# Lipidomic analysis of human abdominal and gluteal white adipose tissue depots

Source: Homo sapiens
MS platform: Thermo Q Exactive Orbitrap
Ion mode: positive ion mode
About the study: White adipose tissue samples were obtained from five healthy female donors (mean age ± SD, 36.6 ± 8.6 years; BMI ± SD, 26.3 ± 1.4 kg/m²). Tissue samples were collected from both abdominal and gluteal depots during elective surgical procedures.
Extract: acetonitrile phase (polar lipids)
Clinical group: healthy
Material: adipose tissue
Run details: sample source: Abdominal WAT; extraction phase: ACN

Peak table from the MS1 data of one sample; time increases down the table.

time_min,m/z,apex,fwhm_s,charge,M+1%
2.44,332.280,1.2e5,19,-,-
2.44,325.274,7.2e4,85,-,-
2.44,400.343,6.6e4,32,-,-
2.44,580.919,5.1e4,69,-,-
2.44,404.338,3.3e4,40,-,-
2.49,281.296,3.1e5,11,-,-
2.49,720.491,3.1e5,11,-,-
2.49,542.323,1.0e5,13,-,-
2.49,282.280,8.7e4,21,-,-
2.49,558.906,5.3e4,64,-,-
2.49,420.297,3.3e4,21,-,-
2.53,441.332,4.9e5,13,2,47
2.53,380.338,4.3e5,16,-,-
2.53,864.628,2.2e5,16,-,-
2.53,486.380,1.5e5,11,-,-
2.53,324.291,8.5e4,16,-,-
2.53,293.248,7.8e4,37,-,-
2.53,498.843,5.4e4,112,-,-
2.58,374.364,3.6e5,8,-,-
2.58,397.296,2.8e5,13,-,-
2.58,820.602,2.8e5,21,1,48
2.58,419.318,2.6e5,13,2,38
2.58,415.246,2.0e5,8,-,-
2.58,353.269,1.8e5,19,-,-
2.58,676.465,1.8e5,11,-,-
2.58,443.292,1.6e5,16,-,-
2.58,339.290,1.1e5,27,-,-
2.58,272.945,5.3e4,82,-,-
2.58,527.368,4.2e4,74,-,-
2.58,376.326,4.1e4,51,-,-
2.62,776.575,5.0e5,11,1,43
2.62,336.312,3.9e5,19,1,20
2.62,482.326,3.9e5,13,-,-
2.62,319.285,3.1e5,21,1,22
2.62,438.323,2.8e5,13,-,-
2.62,374.345,2.0e5,13,-,-
2.62,442.354,1.6e5,13,-,-
2.62,536.391,9.3e4,80,2,54
2.62,307.191,8.1e4,21,-,-
2.62,271.155,6.1e4,16,-,-
2.62,554.856,4.2e4,35,-,-
2.67,735.421,4.0e5,11,-,-
2.67,316.285,2.8e5,16,-,-
2.67,514.377,1.3e5,67,2,67
2.67,442.335,8.5e4,16,-,-
2.67,646.455,4.6e4,48,-,-
2.71,375.251,3.2e5,13,-,-
2.71,492.365,1.7e5,16,2,49
2.71,384.312,1.5e5,11,-,-
2.71,588.412,1.2e5,11,-,-
2.71,560.417,8.6e4,19,-,-
2.71,297.207,8.1e4,11,-,-
2.71,613.427,6.5e4,11,-,-
2.71,624.442,6.1e4,85,-,-
2.75,470.352,1.9e5,21,2,60
2.75,311.295,1.4e5,19,-,-
2.75,285.243,8.7e4,51,-,-
2.75,878.643,7.9e4,16,-,-
2.75,320.317,6.3e4,11,-,-
2.75,292.285,4.9e4,19,-,-
2.80,443.422,4.9e5,13,1,31
2.80,253.180,2.7e5,19,-,-
2.80,448.339,2.0e5,16,2,52
2.80,450.322,8.7e4,45,-,-
2.80,427.247,8.4e4,24,-,-
2.80,860.596,7.9e4,128,-,-
2.80,373.296,5.2e4,96,-,-
2.80,327.202,4.4e4,59,-,-
2.84,732.444,2.3e5,13,1,48
2.84,737.400,2.0e5,13,-,-
2.84,426.325,1.9e5,19,-,-
2.84,546.357,1.9e5,13,-,-
2.84,834.617,1.8e5,16,-,-
2.84,350.307,8.8e4,21,-,-
2.89,532.353,2.1e5,8,-,-
2.89,544.385,1.8e5,19,-,-
2.89,497.425,1.2e5,11,-,-
2.89,541.452,9.0e4,21,-,-
2.89,472.365,7.7e4,19,-,-
2.89,263.238,5.7e4,114,-,-
2.89,260.158,5.6e4,117,-,-
2.89,499.080,5.4e4,80,-,-
2.89,374.064,4.7e4,45,-,-
2.93,400.343,4.7e5,11,-,-
2.93,790.590,3.7e5,16,1,43
2.93,408.231,3.6e5,16,1,25
2.93,804.502,3.6e5,13,-,-
2.93,400.182,1.6e5,90,-,-
2.93,429.320,1.4e5,19,-,-
2.93,252.051,9.7e4,16,-,-
2.93,430.855,8.7e4,125,-,-
2.93,453.399,8.0e4,35,-,-
2.93,441.888,7.7e4,122,-,-
2.93,439.151,6.6e4,98,-,-
2.93,580.417,6.0e4,90,-,-
2.93,321.242,4.8e4,19,-,-
2.98,259.170,3.7e5,13,-,-
2.98,312.327,2.1e5,13,-,-
2.98,500.358,2.0e5,19,-,-
2.98,762.455,1.9e5,24,-,-
2.98,384.348,9.8e4,24,-,-
2.98,252.189,6.4e4,128,-,-
2.98,315.254,4.0e4,45,-,-
3.02,489.399,6.1e4,125,-,-
3.02,442.126,4.6e4,21,-,-
3.06,697.993,3.8e5,8,-,-
3.06,719.504,3.3e5,11,-,-
3.06,426.358,3.2e5,11,-,-
3.06,399.359,2.0e5,11,-,-
3.06,439.427,1.1e5,11,-,-
3.11,424.898,1.9e5,483,-,-
3.11,378.359,1.2e5,59,-,-
3.11,461.830,8.4e4,123,-,-
3.11,428.375,7.1e4,19,-,-
3.11,385.874,6.4e4,114,-,-
3.11,422.385,4.6e4,24,-,-
3.11,505.859,4.4e4,16,-,-
3.11,358.151,4.3e4,40,-,-
3.15,333.301,4.2e5,35,1,19
3.15,328.358,2.7e5,77,1,23
3.15,372.348,2.4e5,35,1,23
3.15,492.886,1.0e5,101,-,-
3.15,290.867,9.1e4,85,-,-
3.15,373.900,7.2e4,128,-,-
3.15,307.858,6.6e4,90,-,-
3.15,689.494,6.6e4,59,-,-
3.15,427.266,6.5e4,37,-,-
3.15,491.113,6.4e4,112,-,-
3.15,358.855,5.8e4,122,-,-
3.15,509.876,5.6e4,112,-,-
3.15,672.527,5.5e4,29,-,-
3.15,270.215,5.4e4,24,-,-
3.15,391.830,5.4e4,122,-,-
3.15,711.506,4.8e4,16,-,-
3.15,504.860,4.7e4,19,-,-
3.15,265.217,4.0e4,21,-,-
3.20,407.338,2.2e5,13,-,-
3.20,395.365,1.8e5,136,-,-
3.20,645.468,1.2e5,37,-,-
3.20,667.481,7.9e4,67,2,68
3.20,359.372,7.4e4,40,-,-
3.20,447.280,6.3e4,122,-,-
3.20,389.255,6.0e4,59,-,-
3.20,401.176,6.0e4,56,-,-
3.20,564.360,5.6e4,101,-,-
3.20,311.930,4.7e4,27,-,-
3.20,277.129,4.7e4,114,-,-
3.24,463.132,4.3e5,8,-,-
3.24,518.323,4.1e5,11,1,25
3.24,749.401,3.5e5,13,1,40
3.24,744.445,2.6e5,8,1,48
3.24,311.257,2.1e5,53,-,-
3.24,384.311,1.5e5,19,-,-
3.24,430.915,1.4e5,82,-,-
3.24,371.102,1.2e5,8,-,-
3.24,456.231,1.1e5,16,-,-
3.24,411.173,1.0e5,45,-,-
3.24,583.379,9.1e4,56,-,-
3.24,352.898,8.2e4,82,-,-
3.24,436.872,7.3e4,96,-,-
3.24,560.873,5.8e4,120,-,-
3.24,314.148,5.4e4,64,-,-
3.24,426.842,5.4e4,69,-,-
3.24,291.195,4.0e4,43,-,-
3.24,372.067,4.0e4,27,-,-
3.29,289.274,3.9e5,35,1,16
3.29,412.307,2.8e5,11,-,-
3.29,306.301,1.5e5,35,-,-
3.29,451.231,1.3e5,128,-,-
3.29,447.905,8.1e4,74,-,-
3.29,498.903,7.8e4,80,-,-
3.29,317.886,7.6e4,117,-,-
3.29,429.262,7.0e4,19,-,-
3.29,294.940,6.7e4,88,-,-
3.29,491.876,6.4e4,11,-,-
3.29,368.220,6.4e4,40,-,-
3.29,646.382,5.9e4,117,-,-
3.29,409.373,5.8e4,29,-,-
3.33,352.247,1.4e5,74,-,-
3.33,334.332,1.2e5,19,-,-
3.33,640.896,1.1e5,53,-,-
3.33,601.943,9.0e4,59,-,-
3.33,659.289,6.1e4,19,-,-
3.33,638.310,5.4e4,21,-,-
3.33,488.874,4.8e4,61,-,-
3.37,430.390,3.3e5,13,-,-
3.37,516.391,1.5e5,21,-,-
3.37,316.285,1.2e5,19,-,-
3.42,454.293,3.9e5,11,-,-
3.42,804.603,2.5e5,13,-,-
3.42,281.248,1.8e5,80,-,-
3.46,836.506,4.2e5,16,1,66
3.46,716.555,4.1e5,19,1,38
3.46,839.373,3.6e5,8,-,-
3.46,760.580,2.7e5,16,-,-
3.46,482.388,2.7e5,11,-,-
3.46,287.149,2.3e5,16,-,-
3.46,308.279,1.7e5,16,-,-
3.46,350.892,1.7e5,16,-,-
3.51,443.335,3.0e5,13,-,-
